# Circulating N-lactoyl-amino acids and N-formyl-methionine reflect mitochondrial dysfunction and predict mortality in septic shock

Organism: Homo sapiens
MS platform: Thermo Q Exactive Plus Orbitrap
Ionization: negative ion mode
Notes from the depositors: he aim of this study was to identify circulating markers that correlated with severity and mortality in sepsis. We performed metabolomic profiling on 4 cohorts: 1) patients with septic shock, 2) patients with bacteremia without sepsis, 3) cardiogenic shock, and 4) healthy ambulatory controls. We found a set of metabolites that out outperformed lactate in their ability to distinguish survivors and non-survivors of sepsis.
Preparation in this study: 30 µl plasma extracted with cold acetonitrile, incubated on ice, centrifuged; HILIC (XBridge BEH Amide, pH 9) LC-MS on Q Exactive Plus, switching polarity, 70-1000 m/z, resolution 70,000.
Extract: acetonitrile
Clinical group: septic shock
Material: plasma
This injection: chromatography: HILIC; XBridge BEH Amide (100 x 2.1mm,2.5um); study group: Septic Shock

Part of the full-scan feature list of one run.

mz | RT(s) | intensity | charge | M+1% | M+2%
337.004 | 129 | 1.5e5 | - | - | -
624.249 | 129 | 1.4e5 | 1 | 34 | -
257.796 | 129 | 1.4e5 | - | - | -
298.685 | 129 | 1.3e5 | - | - | -
622.251 | 129 | 1.3e5 | - | - | -
108.773 | 129 | 1.3e5 | - | - | -
339.002 | 129 | 1.2e5 | - | - | -
108.274 | 129 | 1.2e5 | - | - | -
678.157 | 129 | 1.1e5 | - | - | -
432.788 | 129 | 9.8e4 | - | - | -
434.784 | 129 | 9.5e4 | - | - | -
352.941 | 129 | 8.9e4 | - | - | -
216.898 | 129 | 8.5e4 | - | - | -
656.175 | 129 | 8.5e4 | - | - | -
585.330 | 129 | 8.4e4 | - | - | -
433.394 | 129 | 8.1e4 | - | - | -
376.730 | 129 | 7.8e4 | - | - | -
255.798 | 129 | 7.5e4 | - | - | -
226.956 | 129 | 7.2e4 | - | - | -
435.394 | 129 | 6.9e4 | - | - | -
861.548 | 129 | 6.6e4 | - | - | -
715.314 | 129 | 6.2e4 | - | - | -
181.928 | 129 | 6.0e4 | - | - | -
253.967 | 129 | 5.7e4 | - | - | -
601.271 | 129 | 5.3e4 | - | - | -
507.978 | 129 | 5.1e4 | - | - | -
584.384 | 129 | 5.0e4 | - | - | -
525.282 | 129 | 4.5e4 | - | - | -
871.689 | 129 | 4.4e4 | - | - | -
666.628 | 129 | 4.3e4 | - | - | -
165.933 | 129 | 4.1e4 | - | - | -
229.090 | 129 | 3.5e4 | - | - | -
175.871 | 130 | 9.1e5 | - | - | -
161.009 | 130 | 5.7e5 | - | - | -
72.993 | 130 | 5.6e5 | - | - | -
115.003 | 130 | 2.9e5 | - | - | -
78.896 | 130 | 1.5e5 | - | - | -
220.894 | 130 | 1.1e5 | - | - | -
303.681 | 130 | 9.8e4 | - | - | -
176.850 | 130 | 9.7e4 | - | - | -
78.928 | 130 | 9.2e4 | - | - | -
78.910 | 130 | 8.2e4 | - | - | -
431.070 | 130 | 5.0e4 | - | - | -
254.951 | 130 | 5.0e4 | - | - | -
90.028 | 130 | 4.9e4 | - | - | -
305.187 | 130 | 4.8e4 | - | - | -
389.669 | 130 | 4.7e4 | - | - | -
179.930 | 130 | 4.6e4 | - | - | -
256.949 | 130 | 4.3e4 | - | - | -
114.986 | 130 | 3.9e4 | - | - | -
391.666 | 130 | 3.7e4 | - | - | -
433.056 | 131 | 4.3e5 | - | - | -
435.054 | 131 | 3.8e5 | - | - | -
212.075 | 131 | 3.6e5 | - | - | -
198.799 | 131 | 3.0e5 | - | - | -
438.093 | 131 | 2.2e5 | - | - | -
598.251 | 131 | 1.9e5 | 1 | 53 | 90
205.901 | 131 | 1.2e5 | - | - | -
214.018 | 131 | 1.1e5 | - | - | -
286.731 | 131 | 1.0e5 | - | - | -
203.903 | 131 | 7.5e4 | - | - | -
292.691 | 131 | 6.8e4 | - | - | -
305.679 | 131 | 5.7e4 | - | - | -
433.144 | 131 | 5.4e4 | - | - | -
676.159 | 131 | 5.0e4 | - | - | -
286.739 | 131 | 4.6e4 | - | - | -
207.051 | 131 | 4.5e4 | - | - | -
176.905 | 131 | 4.3e4 | - | - | -
300.707 | 131 | 4.2e4 | - | - | -
470.726 | 131 | 4.1e4 | - | - | -
578.346 | 132 | 8.3e5 | - | - | -
433.062 | 132 | 3.9e5 | - | - | -
230.977 | 132 | 3.3e5 | - | - | -
232.975 | 132 | 3.1e5 | - | - | -
600.270 | 132 | 2.5e5 | - | - | -
602.285 | 132 | 1.9e5 | - | - | -
200.797 | 132 | 1.8e5 | - | - | -
131.071 | 132 | 1.8e5 | - | - | -
604.281 | 132 | 1.6e5 | 1 | 29 | -
433.047 | 132 | 1.4e5 | - | - | -
269.934 | 132 | 6.9e4 | - | - | -
353.203 | 132 | 5.4e4 | - | - | -
539.337 | 132 | 5.1e4 | - | - | -
257.078 | 132 | 4.5e4 | - | - | -
623.254 | 132 | 4.1e4 | - | - | -
117.056 | 132 | 3.9e4 | - | - | -
107.050 | 133 | 8.2e5 | - | - | -
610.073 | 133 | 5.9e4 | - | - | -
531.179 | 133 | 5.5e4 | - | - | -
608.075 | 133 | 4.3e4 | - | - | -
333.653 | 133 | 4.1e4 | - | - | -
442.061 | 134 | 1.7e5 | - | - | -
162.920 | 134 | 7.3e4 | - | - | -
586.334 | 134 | 3.6e4 | - | - | -
136.991 | 134 | 3.4e4 | - | - | -
78.921 | 136 | 4.5e5 | - | - | -
440.062 | 136 | 1.9e5 | - | - | -
78.922 | 136 | 1.5e5 | - | - | -
510.253 | 136 | 8.1e4 | - | - | -
254.623 | 137 | 7.3e5 | 2 | 32 | -
480.309 | 137 | 2.5e5 | - | - | -
583.381 | 137 | 2.0e5 | - | - | -
426.054 | 137 | 1.9e5 | - | - | -
561.331 | 137 | 1.5e5 | - | - | -
524.278 | 137 | 1.4e5 | - | - | -
552.331 | 137 | 1.4e5 | - | - | -
198.113 | 137 | 1.2e5 | - | - | -
152.055 | 137 | 9.7e4 | - | - | -
284.733 | 137 | 8.5e4 | - | - | -
564.349 | 137 | 6.4e4 | - | - | -
140.986 | 137 | 6.1e4 | - | - | -
405.264 | 137 | 5.4e4 | - | - | -
329.657 | 137 | 5.0e4 | - | - | -
102.038 | 137 | 4.7e4 | - | - | -
506.324 | 137 | 4.4e4 | - | - | -
353.377 | 137 | 4.1e4 | - | - | -
130.066 | 138 | 4.2e5 | - | - | -
92.035 | 138 | 2.7e5 | - | - | -
91.030 | 138 | 2.5e5 | - | - | -
91.055 | 138 | 2.1e5 | - | - | -
556.352 | 138 | 2.0e5 | 1 | 21 | -
353.386 | 138 | 1.0e5 | - | - | -
279.035 | 138 | 8.9e4 | - | - | -
194.057 | 138 | 5.2e4 | - | - | -
377.270 | 138 | 5.1e4 | - | - | -
118.005 | 138 | 3.6e4 | - | - | -
135.045 | 139 | 2.3e5 | - | - | -
113.036 | 139 | 1.3e5 | - | - | -
319.004 | 139 | 6.7e4 | - | - | -
199.134 | 139 | 4.6e4 | - | - | -
143.021 | 139 | 3.2e4 | - | - | -
360.137 | 140 | 4.5e5 | 1 | 21 | -
455.068 | 140 | 1.6e5 | 1 | 24 | 108
403.142 | 140 | 1.6e5 | 1 | 25 | -
438.176 | 140 | 1.1e5 | - | - | -
174.043 | 140 | 8.3e4 | - | - | -
406.142 | 140 | 7.2e4 | - | - | -
354.182 | 140 | 7.2e4 | - | - | -
139.051 | 140 | 5.1e4 | - | - | -
316.147 | 140 | 4.4e4 | - | - | -
104.026 | 140 | 3.7e4 | - | - | -
173.036 | 140 | 3.4e4 | - | - | -
267.124 | 141 | 2.3e5 | - | - | -
538.334 | 141 | 2.1e5 | - | - | -
848.492 | 141 | 1.3e5 | 1 | 36 | 20
143.046 | 141 | 1.1e5 | - | - | -
124.040 | 141 | 1.1e5 | - | - | -
106.044 | 141 | 1.0e5 | - | - | -
454.172 | 141 | 9.8e4 | - | - | -
167.082 | 141 | 9.3e4 | - | - | -
105.038 | 141 | 7.2e4 | - | - | -
479.297 | 141 | 6.8e4 | - | - | -
309.207 | 141 | 5.9e4 | - | - | -
566.383 | 141 | 4.9e4 | - | - | -
729.310 | 141 | 4.3e4 | - | - | -
123.056 | 141 | 4.2e4 | - | - | -
409.236 | 141 | 4.2e4 | - | - | -
199.109 | 143 | 3.2e5 | 1 | 11 | -
556.325 | 143 | 2.2e5 | 1 | 33 | -
437.142 | 143 | 1.3e5 | - | - | -
259.130 | 143 | 1.1e5 | - | - | -
540.331 | 143 | 9.6e4 | - | - | -
351.145 | 143 | 7.1e4 | - | - | -
239.079 | 143 | 7.0e4 | - | - | -
481.313 | 143 | 6.8e4 | - | - | -
375.143 | 143 | 6.4e4 | - | - | -
471.064 | 143 | 5.9e4 | - | - | -
321.002 | 143 | 5.8e4 | - | - | -
596.357 | 143 | 4.7e4 | - | - | -
244.931 | 143 | 3.5e4 | - | - | -
144.045 | 143 | 3.3e4 | - | - | -
174.056 | 144 | 7.2e5 | 1 | 11 | -
416.156 | 144 | 7.1e5 | 1 | 23 | -
389.137 | 144 | 6.7e5 | 1 | 20 | -
500.278 | 144 | 3.1e5 | 1 | 28 | -
723.323 | 144 | 3.0e5 | 1 | 42 | 14
156.991 | 144 | 2.6e5 | - | - | -
205.070 | 144 | 1.1e5 | - | - | -
453.085 | 144 | 7.5e4 | - | - | -
183.027 | 144 | 6.8e4 | - | - | -
78.595 | 144 | 6.2e4 | - | - | -
530.301 | 144 | 5.8e4 | - | - | -
543.171 | 144 | 4.5e4 | - | - | -
181.054 | 144 | 4.0e4 | - | - | -
228.160 | 144 | 3.8e4 | - | - | -
864.488 | 144 | 3.7e4 | - | - | -
130.066 | 145 | 4.9e5 | - | - | -
478.294 | 145 | 2.3e5 | - | - | -
411.120 | 145 | 5.4e4 | - | - | -
526.315 | 145 | 4.5e4 | - | - | -
118.911 | 145 | 4.0e4 | - | - | -
457.172 | 145 | 3.4e4 | - | - | -
110.036 | 146 | 6.6e4 | - | - | -
169.123 | 147 | 2.6e5 | - | - | -
129.019 | 147 | 2.1e5 | - | - | -
432.151 | 147 | 7.0e4 | - | - | -
427.114 | 147 | 5.7e4 | - | - | -
116.972 | 147 | 4.2e4 | - | - | -
275.055 | 147 | 3.9e4 | - | - | -
235.086 | 147 | 3.1e4 | - | - | -
